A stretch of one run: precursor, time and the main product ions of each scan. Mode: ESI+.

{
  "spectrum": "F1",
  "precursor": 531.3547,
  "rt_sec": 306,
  "ms2": [[165.065,10],[195.116,7],[197.090,7],[235.121,15],[240.117,11],[250.183,10],[261.159,9],[281.150,7],[333.173,7],[335.148,7],[345.951,9],[357.207,7],[366.162,8],[424.467,12],[433.105,7],[437.171,9],[451.320,7],[481.200,9],[493.128,12],[513.348,8],[517.246,7],[531.352,100]]
}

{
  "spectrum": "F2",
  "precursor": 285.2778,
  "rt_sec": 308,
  "ms2": [[179.122,38],[186.089,44],[191.100,26],[192.093,24],[198.147,25],[202.162,28],[206.157,47],[207.155,36],[221.130,32],[226.121,22],[227.148,22],[227.169,45],[228.140,100],[235.069,27],[241.116,38],[242.150,28],[250.118,23],[261.026,28],[263.275,33],[268.164,50],[270.157,53],[283.177,27]]
}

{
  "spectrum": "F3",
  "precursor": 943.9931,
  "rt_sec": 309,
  "ms2": [[195.002,11],[262.181,16],[265.079,16],[303.184,16],[349.071,12],[361.142,18],[369.135,13],[410.471,12],[439.358,47],[451.515,14],[493.888,11],[537.276,14],[566.811,12],[572.791,13],[580.363,11],[582.171,12],[590.294,12],[705.060,16],[713.169,12],[803.183,13],[926.483,13],[943.990,100]]
}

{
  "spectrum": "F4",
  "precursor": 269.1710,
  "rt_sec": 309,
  "ms2": [[184.104,51],[184.168,100],[193.112,57],[202.105,76],[210.115,41],[211.077,50],[214.166,46],[214.859,60],[215.087,64],[218.077,84],[224.115,39],[232.974,56],[240.150,63],[246.230,50],[248.892,39],[250.990,84]]
}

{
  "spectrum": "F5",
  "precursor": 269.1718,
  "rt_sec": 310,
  "ms2": [[177.072,47],[177.139,42],[178.160,52],[185.175,49],[197.065,28],[210.133,100],[211.126,50],[233.052,40],[233.098,87],[234.095,62],[248.105,78],[252.200,68],[263.180,33]]
}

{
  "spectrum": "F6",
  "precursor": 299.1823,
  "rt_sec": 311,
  "ms2": [[178.080,14],[179.165,10],[181.019,11],[183.122,14],[203.918,15],[205.022,17],[207.084,11],[216.089,13],[228.935,16],[229.044,11],[235.146,18],[242.217,12],[251.109,16],[252.049,13],[253.194,11],[255.173,10],[265.151,11],[279.152,11],[281.204,15],[282.197,11],[282.222,16],[299.182,100]]
}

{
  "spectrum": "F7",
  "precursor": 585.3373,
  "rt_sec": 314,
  "ms2": [[200.103,8],[202.111,16],[216.125,100],[217.123,11],[237.091,9],[241.080,9],[284.068,8],[291.018,8],[309.165,9],[324.216,26],[343.837,8],[347.181,8],[356.214,9],[359.211,14],[371.220,78],[409.186,8],[423.068,10],[423.666,10],[441.116,9],[481.091,13],[527.360,8],[567.215,9]]
}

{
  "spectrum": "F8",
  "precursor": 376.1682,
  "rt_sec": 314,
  "ms2": [[183.099,5],[205.011,6],[205.103,5],[207.092,7],[212.113,5],[223.008,6],[228.096,5],[243.101,11],[244.110,100],[245.118,7],[254.151,7],[269.085,6],[286.070,9],[292.962,5],[303.032,6],[329.066,6],[341.147,7],[358.162,18],[359.237,5],[360.171,19],[361.191,9],[374.237,9]]
}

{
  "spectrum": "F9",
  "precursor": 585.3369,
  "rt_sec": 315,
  "ms2": [[207.034,8],[214.007,9],[216.122,100],[217.125,10],[237.085,8],[242.138,13],[253.052,10],[261.028,9],[271.274,8],[284.183,8],[333.135,10],[335.089,7],[338.224,9],[371.051,9],[371.216,12],[411.713,7],[421.065,9],[460.298,9],[478.128,10],[518.134,7],[582.345,10],[585.331,12]]
}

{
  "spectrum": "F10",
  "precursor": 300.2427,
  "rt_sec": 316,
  "ms2": [[167.991,2],[176.146,2],[201.141,2],[209.061,2],[211.147,1],[212.112,2],[215.080,1],[218.164,23],[219.168,9],[219.214,2],[220.085,2],[229.110,1],[232.172,2],[235.071,2],[240.190,1],[247.075,1],[247.202,2],[249.195,2],[255.211,7],[267.054,2],[298.252,3],[300.242,100]]
}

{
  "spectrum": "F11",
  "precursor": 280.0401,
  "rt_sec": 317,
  "ms2": [[189.970,15],[191.085,14],[194.160,15],[196.096,15],[200.111,21],[202.081,12],[215.089,20],[218.111,20],[221.126,16],[227.084,10],[231.079,15],[233.066,16],[233.099,10],[233.132,17],[237.035,12],[243.078,48],[248.079,14],[260.122,11],[260.140,10],[261.087,12],[270.091,13],[280.042,100]]
}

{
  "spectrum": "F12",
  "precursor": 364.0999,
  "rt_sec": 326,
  "ms2": [[170.074,15],[179.086,6],[185.092,19],[193.135,8],[195.082,18],[198.059,14],[212.170,9],[213.091,100],[214.100,15],[216.093,7],[216.770,6],[218.084,8],[224.052,7],[225.085,8],[229.191,8],[232.110,14],[240.171,8],[247.070,7],[281.121,6],[313.115,7],[319.178,7],[362.181,6]]
}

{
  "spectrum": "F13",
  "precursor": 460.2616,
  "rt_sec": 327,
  "ms2": [[195.113,6],[205.095,7],[219.175,8],[221.141,6],[232.081,9],[234.118,6],[244.112,100],[245.116,17],[310.976,7],[322.229,6],[324.119,7],[326.184,6],[333.027,6],[360.171,45],[361.177,19],[362.184,8],[362.268,7],[376.021,6],[379.334,5],[386.992,6],[445.314,7],[460.260,17]]
}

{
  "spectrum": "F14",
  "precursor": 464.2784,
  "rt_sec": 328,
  "ms2": [[183.116,3],[187.107,2],[193.091,3],[207.081,2],[208.145,2],[217.098,2],[223.110,6],[229.100,2],[231.126,3],[244.106,10],[250.073,3],[265.158,100],[266.161,38],[267.163,2],[316.123,3],[329.228,3],[343.206,57],[344.208,16],[350.250,3],[361.185,2],[431.297,2],[440.243,2]]
}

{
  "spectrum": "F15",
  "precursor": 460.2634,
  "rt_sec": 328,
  "ms2": [[181.107,5],[192.086,5],[197.099,7],[199.107,4],[202.078,5],[207.076,5],[213.090,6],[220.116,4],[225.091,7],[225.146,4],[233.105,5],[244.112,100],[245.111,21],[265.160,13],[326.182,9],[327.188,7],[343.203,16],[351.162,4],[360.176,38],[361.175,14],[415.728,5],[440.259,4]]
}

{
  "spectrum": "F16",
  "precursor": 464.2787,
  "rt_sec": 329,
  "ms2": [[179.087,2],[187.108,4],[191.125,2],[209.095,2],[228.081,2],[228.122,2],[244.112,8],[245.113,4],[245.143,2],[265.158,100],[266.164,15],[273.139,2],[328.196,2],[343.205,52],[344.213,10],[345.213,2],[347.118,2],[360.173,2],[361.180,5],[428.287,2],[431.158,2],[445.252,2]]
}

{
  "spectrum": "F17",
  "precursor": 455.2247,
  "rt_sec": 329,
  "ms2": [[179.085,11],[195.034,16],[195.074,13],[210.140,12],[214.100,13],[219.157,16],[230.051,12],[231.064,10],[239.090,12],[258.114,11],[276.175,11],[286.166,15],[296.191,12],[321.123,12],[337.166,17],[374.178,15],[385.269,11],[404.126,10],[435.171,11],[438.230,11],[450.194,12],[455.228,100]]
}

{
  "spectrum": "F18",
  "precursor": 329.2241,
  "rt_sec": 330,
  "ms2": [[180.084,16],[186.097,14],[208.117,10],[225.087,12],[226.072,15],[231.082,10],[231.114,12],[235.119,11],[237.038,12],[241.204,10],[246.128,100],[247.124,13],[248.142,70],[251.063,11],[258.115,10],[259.163,11],[263.134,12],[265.128,16],[265.153,12],[282.195,10],[300.220,13],[329.226,79]]
}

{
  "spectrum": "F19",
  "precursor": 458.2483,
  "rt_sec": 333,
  "ms2": [[174.136,4],[194.109,5],[206.018,4],[214.990,6],[237.075,6],[244.110,100],[245.112,23],[262.118,4],[307.155,4],[315.165,4],[326.182,7],[335.210,9],[345.173,4],[355.150,7],[358.158,5],[361.175,6],[376.170,66],[377.174,14],[378.186,9],[426.272,4],[455.420,4],[456.244,5]]
}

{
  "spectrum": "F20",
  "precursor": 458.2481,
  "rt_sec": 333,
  "ms2": [[193.097,6],[210.065,6],[214.149,6],[217.102,7],[242.100,7],[244.110,100],[245.114,19],[252.085,9],[285.183,7],[303.141,6],[317.036,6],[326.185,7],[328.207,6],[349.246,6],[360.035,6],[360.216,7],[376.167,59],[377.171,11],[378.184,12],[419.139,6],[438.237,8],[458.250,7]]
}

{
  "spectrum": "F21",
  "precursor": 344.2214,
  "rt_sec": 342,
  "ms2": [[200.140,63],[201.093,31],[209.139,29],[215.098,27],[226.141,86],[228.092,31],[228.143,34],[229.104,29],[233.107,30],[237.168,32],[245.018,36],[250.005,26],[259.061,42],[260.049,30],[260.181,26],[263.106,38],[264.175,100],[265.180,44],[298.218,39],[299.073,29],[316.153,31],[342.196,43]]
}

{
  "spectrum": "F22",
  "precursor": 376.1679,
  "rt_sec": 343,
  "ms2": [[186.131,11],[206.941,10],[221.101,10],[229.100,32],[234.104,12],[240.108,13],[244.111,100],[245.118,35],[250.168,14],[268.954,15],[287.127,10],[297.050,16],[297.201,11],[302.193,10],[303.123,10],[341.126,10],[343.221,11],[357.128,19],[360.136,13],[373.224,13],[374.229,21],[376.169,30]]
}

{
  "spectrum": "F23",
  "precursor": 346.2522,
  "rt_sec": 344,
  "ms2": [[172.109,14],[177.060,15],[180.140,12],[182.066,12],[186.117,10],[200.143,17],[209.101,16],[210.067,12],[247.095,11],[248.140,10],[256.239,12],[264.113,17],[264.171,43],[265.174,16],[298.218,22],[308.289,14],[327.163,21],[327.225,20],[331.198,11],[344.221,13],[344.295,25],[346.255,100]]
}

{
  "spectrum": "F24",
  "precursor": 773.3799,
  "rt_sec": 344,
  "ms2": [[202.120,11],[322.024,12],[331.130,100],[332.146,16],[333.127,11],[347.203,11],[353.902,10],[379.682,11],[387.192,24],[389.140,12],[389.211,52],[409.181,17],[410.181,14],[410.246,12],[420.178,10],[448.231,12],[465.206,10],[486.902,10],[504.031,11],[591.089,10],[693.996,14],[738.792,12]]
}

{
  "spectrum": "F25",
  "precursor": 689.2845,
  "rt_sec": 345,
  "ms2": [[175.030,7],[268.091,6],[317.210,6],[331.132,12],[351.192,8],[363.137,6],[373.191,6],[379.279,6],[386.066,7],[401.108,7],[409.173,100],[410.177,18],[417.179,6],[435.158,9],[437.181,7],[438.233,6],[461.174,6],[469.197,7],[529.082,6],[536.252,9],[686.406,6],[687.296,7]]
}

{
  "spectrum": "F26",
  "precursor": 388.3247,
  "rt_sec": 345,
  "ms2": [[175.015,100],[175.058,3],[176.016,7],[176.045,3],[187.010,3],[199.040,4],[212.065,6],[224.124,3],[227.045,16],[231.079,22],[232.080,6],[275.067,24],[276.072,5],[331.129,69],[332.132,6],[333.286,4],[352.286,37],[369.319,3],[370.288,12],[371.289,4],[373.119,3],[386.252,5]]
}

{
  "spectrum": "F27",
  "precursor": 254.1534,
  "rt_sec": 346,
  "ms2": [[173.132,14],[180.095,19],[182.095,8],[184.205,6],[187.144,16],[199.007,16],[201.119,15],[211.056,17],[211.187,12],[216.097,11],[222.070,19],[226.132,10],[227.047,14],[234.110,20],[239.181,11],[240.101,12],[242.830,11],[252.085,10],[252.125,16],[254.152,100]]
}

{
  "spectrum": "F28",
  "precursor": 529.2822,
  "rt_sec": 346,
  "ms2": [[183.122,11],[219.099,10],[228.090,10],[235.150,9],[237.103,11],[255.150,8],[276.134,100],[277.138,24],[277.179,31],[279.219,9],[294.143,21],[320.962,11],[331.137,9],[337.986,9],[343.123,9],[358.166,8],[379.137,16],[386.474,8],[393.202,9],[465.165,9],[512.332,9],[527.318,13]]
}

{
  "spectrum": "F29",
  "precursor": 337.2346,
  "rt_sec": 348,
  "ms2": [[185.013,7],[189.159,8],[199.154,12],[202.108,7],[210.133,7],[216.088,6],[223.075,7],[224.131,8],[233.081,9],[240.118,9],[245.221,10],[253.147,8],[255.186,8],[255.209,9],[256.264,12],[271.203,7],[280.160,9],[282.990,12],[301.222,6],[327.094,7],[335.250,10],[337.236,100]]
}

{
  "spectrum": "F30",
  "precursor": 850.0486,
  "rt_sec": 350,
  "ms2": [[297.022,2],[331.169,2],[337.233,2],[378.098,3],[401.056,2],[415.215,3],[423.239,2],[437.193,100],[438.199,22],[439.199,5],[440.235,3],[519.153,2],[552.499,2],[568.081,2],[616.719,3],[641.240,2],[659.593,2],[675.983,3],[776.957,3],[808.001,98],[808.999,20],[810.008,2]]
}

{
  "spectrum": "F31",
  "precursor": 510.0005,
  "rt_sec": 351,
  "ms2": [[193.094,30],[227.134,26],[230.087,55],[245.130,33],[256.159,30],[280.152,26],[329.269,27],[347.088,30],[367.176,26],[373.188,46],[384.159,28],[392.152,34],[395.487,35],[404.163,28],[408.259,32],[424.332,34],[424.474,100],[442.981,31],[477.255,26],[480.492,37],[490.225,30],[508.344,31]]
}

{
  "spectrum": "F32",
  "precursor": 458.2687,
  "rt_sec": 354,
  "ms2": [[197.094,9],[216.079,9],[237.166,9],[239.107,8],[244.110,16],[252.110,11],[254.167,10],[265.157,100],[266.156,10],[267.170,12],[296.042,8],[308.720,13],[317.199,7],[326.141,7],[331.197,12],[343.202,64],[344.214,15],[357.144,11],[360.139,12],[376.272,8],[390.299,8],[413.222,8]]
}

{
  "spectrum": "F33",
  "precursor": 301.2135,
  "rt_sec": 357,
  "ms2": [[173.133,6],[181.097,5],[183.116,15],[185.130,9],[197.132,35],[198.138,11],[199.147,6],[209.133,9],[210.139,9],[211.147,41],[211.205,4],[212.151,9],[213.163,6],[223.146,6],[225.164,6],[239.180,5],[253.194,88],[254.198,30],[255.210,5],[268.263,100],[269.266,31],[282.278,14]]
}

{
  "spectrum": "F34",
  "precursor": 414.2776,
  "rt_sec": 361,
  "ms2": [[178.086,5],[210.087,5],[210.135,7],[219.089,10],[229.099,9],[230.103,9],[231.114,7],[237.128,100],[238.130,7],[239.178,5],[242.105,5],[245.098,6],[247.116,12],[278.117,6],[281.094,8],[315.173,55],[316.172,5],[337.109,5],[359.237,7],[373.692,6],[397.267,4],[403.727,4]]
}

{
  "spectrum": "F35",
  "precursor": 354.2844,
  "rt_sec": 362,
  "ms2": [[181.119,34],[185.132,48],[188.105,84],[201.086,33],[223.150,43],[230.114,33],[231.206,34],[237.124,39],[245.232,93],[246.227,49],[255.204,34],[263.208,37],[274.156,45],[289.103,36],[291.234,100],[301.216,50],[317.070,32],[320.134,49],[338.185,38],[339.210,40],[350.268,33],[352.289,35]]
}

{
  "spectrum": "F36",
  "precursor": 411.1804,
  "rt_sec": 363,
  "ms2": [[199.174,8],[201.081,16],[202.107,7],[206.101,7],[215.085,11],[219.090,33],[237.058,9],[237.107,7],[237.126,6],[245.093,11],[281.190,11],[282.191,14],[295.209,11],[315.182,9],[327.116,9],[328.125,6],[328.223,6],[337.209,7],[345.126,12],[346.140,6],[408.333,6],[411.182,100]]
}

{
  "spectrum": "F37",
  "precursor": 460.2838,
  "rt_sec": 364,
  "ms2": [[167.090,3],[169.103,3],[183.118,2],[195.114,4],[200.951,2],[211.184,2],[215.091,2],[223.115,3],[225.100,2],[258.942,2],[260.113,2],[265.095,2],[265.158,100],[266.162,25],[323.257,2],[341.100,2],[343.203,36],[344.211,8],[345.216,2],[362.188,2],[377.177,3],[399.081,2]]
}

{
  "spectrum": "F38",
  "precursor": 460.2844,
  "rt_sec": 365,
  "ms2": [[165.068,4],[182.115,4],[188.111,4],[195.112,4],[208.083,3],[215.072,4],[233.093,4],[255.111,3],[265.158,100],[266.162,17],[267.159,4],[279.145,3],[282.243,3],[338.210,3],[343.155,3],[343.209,29],[344.207,5],[353.020,4],[378.185,4],[379.172,3],[456.359,3],[457.270,4]]
}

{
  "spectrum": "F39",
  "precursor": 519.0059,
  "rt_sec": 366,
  "ms2": [[176.110,56],[220.120,56],[257.137,54],[258.104,50],[283.112,45],[295.142,42],[302.961,39],[304.065,48],[350.986,41],[355.175,42],[357.186,41],[386.474,100],[416.088,43],[432.485,40],[433.479,46],[453.251,40],[457.150,40],[480.482,65],[498.501,49],[499.263,40],[516.264,42],[516.322,83]]
}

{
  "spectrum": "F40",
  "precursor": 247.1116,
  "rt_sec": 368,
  "ms2": [[179.081,18],[190.070,12],[191.078,13],[202.078,32],[203.085,40],[204.092,100],[205.098,32],[214.072,8],[215.088,10],[217.098,16],[219.117,13],[220.123,8],[221.039,8],[228.096,13],[229.099,70],[230.099,21],[231.078,36],[232.088,75],[232.120,21],[233.094,18],[233.128,8],[247.114,99]]
}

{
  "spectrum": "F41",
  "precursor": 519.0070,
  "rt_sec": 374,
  "ms2": [[183.147,14],[184.072,100],[185.076,13],[212.114,10],[218.076,11],[233.195,11],[321.177,12],[321.203,15],[342.164,13],[353.215,12],[357.158,13],[358.298,10],[395.488,22],[395.652,11],[404.477,10],[413.291,11],[442.247,21],[450.008,11],[465.229,11],[498.992,13],[499.230,13],[499.304,10]]
}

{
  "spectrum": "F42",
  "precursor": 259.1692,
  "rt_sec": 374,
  "ms2": [[165.122,22],[176.106,23],[178.073,44],[179.084,13],[184.096,22],[201.157,12],[203.019,24],[211.150,17],[211.184,9],[212.155,20],[215.086,17],[217.088,100],[218.092,24],[223.147,20],[224.070,24],[229.109,22],[231.118,17],[232.102,22]]
}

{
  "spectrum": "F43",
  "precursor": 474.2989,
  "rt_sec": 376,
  "ms2": [[187.113,3],[223.111,2],[224.126,2],[225.090,3],[229.102,3],[233.132,2],[237.078,2],[237.154,2],[259.108,2],[265.158,100],[266.161,28],[299.224,2],[305.192,2],[326.199,2],[343.204,49],[344.208,11],[345.200,2],[359.250,2],[374.150,3],[375.151,3],[394.124,2],[437.264,2]]
}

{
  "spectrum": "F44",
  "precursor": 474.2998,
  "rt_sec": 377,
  "ms2": [[181.102,3],[187.118,2],[192.095,2],[209.134,2],[218.065,2],[228.098,2],[229.069,2],[245.093,2],[247.145,2],[263.138,2],[265.157,100],[266.167,16],[327.111,2],[339.142,2],[343.205,52],[344.205,16],[376.172,3],[392.089,2],[402.222,2],[423.163,2],[432.221,2],[458.366,2]]
}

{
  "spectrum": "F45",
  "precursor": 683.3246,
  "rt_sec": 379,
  "ms2": [[223.061,2],[254.094,2],[261.074,2],[319.225,2],[353.217,2],[357.150,2],[366.212,2],[367.247,3],[367.299,3],[368.197,2],[377.101,2],[382.177,2],[393.332,2],[439.293,2],[440.095,2],[470.265,3],[563.298,2],[635.928,2],[665.319,2],[666.311,2],[667.320,5],[683.324,100]]
}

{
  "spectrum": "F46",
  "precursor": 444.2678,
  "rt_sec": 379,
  "ms2": [[187.110,2],[215.099,1],[244.111,2],[275.239,1],[281.186,4],[338.086,1],[360.170,1],[362.189,100],[363.193,32],[364.198,4],[383.097,1],[405.163,1],[423.072,1],[442.293,1],[444.270,15]]
}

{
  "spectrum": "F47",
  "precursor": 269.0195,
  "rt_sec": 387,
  "ms2": [[171.113,1],[188.075,1],[193.098,3],[201.053,2],[214.070,1],[219.204,1],[232.127,2],[236.041,1],[237.051,1],[241.014,2],[247.170,1],[251.104,1],[267.153,2],[269.019,100]]
}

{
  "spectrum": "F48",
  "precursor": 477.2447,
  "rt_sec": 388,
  "ms2": [[175.071,3],[201.081,3],[202.073,5],[218.110,5],[229.072,3],[241.094,4],[293.198,4],[307.176,4],[316.121,3],[331.050,4],[354.148,4],[371.220,4],[378.286,4],[379.356,4],[385.166,5],[397.182,22],[411.316,4],[417.154,4],[432.107,4],[456.150,4],[475.288,3],[477.244,100]]
}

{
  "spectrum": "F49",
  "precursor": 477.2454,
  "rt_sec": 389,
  "ms2": [[170.990,3],[202.076,3],[202.107,4],[231.093,5],[231.117,3],[247.148,3],[249.108,3],[260.869,4],[263.170,3],[275.201,4],[281.186,5],[306.134,3],[312.172,3],[327.164,4],[331.126,3],[344.172,4],[350.880,4],[361.206,3],[397.182,34],[398.185,7],[424.199,3],[477.244,100]]
}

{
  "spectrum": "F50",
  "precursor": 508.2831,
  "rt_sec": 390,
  "ms2": [[206.202,8],[231.075,8],[233.108,6],[234.067,10],[236.201,7],[255.050,7],[265.158,100],[266.165,7],[267.161,14],[268.222,6],[343.205,59],[344.175,7],[344.213,7],[362.191,7],[375.154,8],[395.486,9],[425.276,7],[425.981,13],[429.255,8],[476.231,14],[482.983,8],[493.240,12]]
}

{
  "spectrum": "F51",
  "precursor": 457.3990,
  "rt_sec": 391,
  "ms2": [[247.242,2],[265.256,2],[282.275,8],[283.288,1],[336.326,6],[337.329,1],[338.322,1],[343.153,1],[354.335,3],[355.335,2],[362.302,1],[380.315,38],[381.318,8],[382.323,2],[398.326,68],[398.380,2],[399.328,24],[400.330,2],[413.408,3],[439.395,2],[440.389,1],[457.400,100]]
}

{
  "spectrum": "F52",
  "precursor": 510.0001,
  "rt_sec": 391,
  "ms2": [[183.074,17],[183.114,19],[195.124,17],[223.113,21],[241.101,20],[265.161,100],[266.160,33],[267.210,20],[297.228,20],[316.155,23],[327.205,23],[343.126,18],[343.206,75],[344.210,29],[395.470,33],[442.490,18],[451.295,25],[454.937,23],[474.220,25],[480.203,17],[492.229,37],[493.281,18]]
}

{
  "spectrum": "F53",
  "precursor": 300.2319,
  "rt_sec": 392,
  "ms2": [[173.134,9],[175.152,10],[177.163,12],[185.142,11],[186.135,22],[192.172,13],[195.080,8],[195.115,10],[197.129,10],[205.153,9],[220.168,25],[226.995,9],[237.062,8],[243.170,8],[245.181,8],[247.193,8],[253.065,9],[255.208,17],[257.219,9],[263.149,9],[282.275,15],[300.232,100]]
}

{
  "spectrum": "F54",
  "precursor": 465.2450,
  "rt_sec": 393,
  "ms2": [[171.082,7],[191.141,7],[260.123,7],[261.224,7],[293.054,6],[302.122,6],[305.134,6],[340.015,8],[350.188,8],[352.177,7],[370.178,7],[385.150,6],[385.236,7],[405.078,6],[435.143,7],[444.312,6],[448.307,6],[457.275,6],[462.177,6],[462.252,14],[463.259,9],[465.243,100]]
}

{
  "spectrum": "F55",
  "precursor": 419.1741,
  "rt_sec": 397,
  "ms2": [[194.068,8],[209.130,12],[213.054,12],[237.020,11],[240.109,8],[248.241,8],[265.072,8],[268.091,9],[274.228,9],[276.273,8],[289.194,12],[301.243,9],[362.169,13],[365.144,42],[366.149,9],[368.301,8],[377.174,9],[383.159,61],[401.173,47],[402.181,9],[411.212,9],[419.173,100]]
}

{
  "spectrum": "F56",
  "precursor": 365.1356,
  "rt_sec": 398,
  "ms2": [[166.089,17],[204.099,16],[205.100,29],[206.107,17],[215.087,100],[216.092,29],[217.100,16],[221.092,15],[229.097,33],[231.115,90],[233.097,43],[249.239,19],[257.069,16],[259.109,15],[265.142,15],[284.294,18],[306.144,18],[321.253,17],[336.140,16],[341.192,16],[349.136,16],[349.174,18]]
}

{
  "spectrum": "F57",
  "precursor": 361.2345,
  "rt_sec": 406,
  "ms2": [[202.074,11],[204.092,11],[213.083,8],[216.088,10],[217.102,26],[227.087,19],[228.092,15],[229.101,11],[231.081,13],[244.114,11],[245.093,56],[246.096,14],[246.128,10],[247.109,15],[248.111,11],[300.284,10],[315.113,11],[316.123,13],[329.148,10],[339.219,10],[359.239,23],[361.237,100]]
}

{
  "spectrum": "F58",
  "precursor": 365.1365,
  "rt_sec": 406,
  "ms2": [[179.082,33],[190.097,34],[198.113,41],[211.146,37],[215.086,40],[217.099,64],[219.116,46],[227.078,30],[228.098,41],[229.111,40],[241.069,32],[247.118,53],[253.098,46],[259.121,53],[308.090,30],[319.148,32],[329.128,39],[330.147,33],[334.172,31],[339.250,34],[353.185,30],[365.135,100]]
}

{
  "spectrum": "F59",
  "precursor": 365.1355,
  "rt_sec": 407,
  "ms2": [[178.084,45],[191.081,44],[202.109,48],[203.092,46],[228.091,96],[229.098,100],[230.137,47],[231.112,64],[232.081,75],[232.115,51],[244.155,59],[245.095,94],[259.083,58],[284.237,68],[290.105,56],[309.222,47],[326.013,60],[330.328,81],[340.185,47],[345.123,57],[347.161,46],[363.186,46]]
}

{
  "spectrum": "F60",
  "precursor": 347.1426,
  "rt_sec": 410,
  "ms2": [[203.087,39],[215.085,27],[226.082,19],[229.100,37],[231.080,40],[231.113,25],[232.087,54],[241.098,38],[252.103,20],[253.107,55],[254.108,81],[255.079,40],[255.110,48],[256.087,31],[269.096,23],[303.114,19],[304.125,35],[331.109,69],[332.117,63],[333.121,80],[345.123,32],[347.142,100]]
}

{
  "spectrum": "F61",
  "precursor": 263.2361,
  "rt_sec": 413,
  "ms2": [[191.093,8],[192.059,5],[202.077,14],[205.098,19],[206.097,6],[207.095,100],[208.101,9],[209.093,6],[217.092,8],[218.105,16],[219.069,7],[219.115,6],[221.098,6],[222.096,10],[228.082,7],[229.093,9],[231.119,5],[235.107,6],[245.217,6],[250.171,11],[260.157,11],[261.126,12]]
}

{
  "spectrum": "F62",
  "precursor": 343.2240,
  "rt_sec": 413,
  "ms2": [[172.014,10],[187.111,9],[188.147,9],[193.117,10],[201.123,12],[202.115,13],[208.124,17],[213.125,10],[227.098,15],[229.100,9],[231.093,15],[239.175,8],[260.101,10],[260.135,9],[262.085,9],[264.104,18],[279.102,12],[323.222,11],[324.101,10],[325.216,9],[341.194,22],[343.223,100]]
}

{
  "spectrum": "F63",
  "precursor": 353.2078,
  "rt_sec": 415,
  "ms2": [[175.012,6],[178.083,12],[209.096,7],[215.080,7],[228.094,9],[229.101,6],[231.072,8],[251.107,7],[269.244,16],[275.109,6],[280.061,7],[284.112,6],[293.132,7],[310.068,7],[312.816,7],[319.192,6],[322.166,7],[324.820,8],[337.204,31],[338.211,9],[351.344,7],[353.210,100]]
}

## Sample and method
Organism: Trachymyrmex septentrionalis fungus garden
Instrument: maXis
Study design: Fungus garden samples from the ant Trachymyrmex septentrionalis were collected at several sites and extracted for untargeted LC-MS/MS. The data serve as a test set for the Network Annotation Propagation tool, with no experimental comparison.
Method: C18 reversed phase, ESI, maXis Q-TOF
Material: fungus garden
Extract: dichloromethane/methanol
Dataset: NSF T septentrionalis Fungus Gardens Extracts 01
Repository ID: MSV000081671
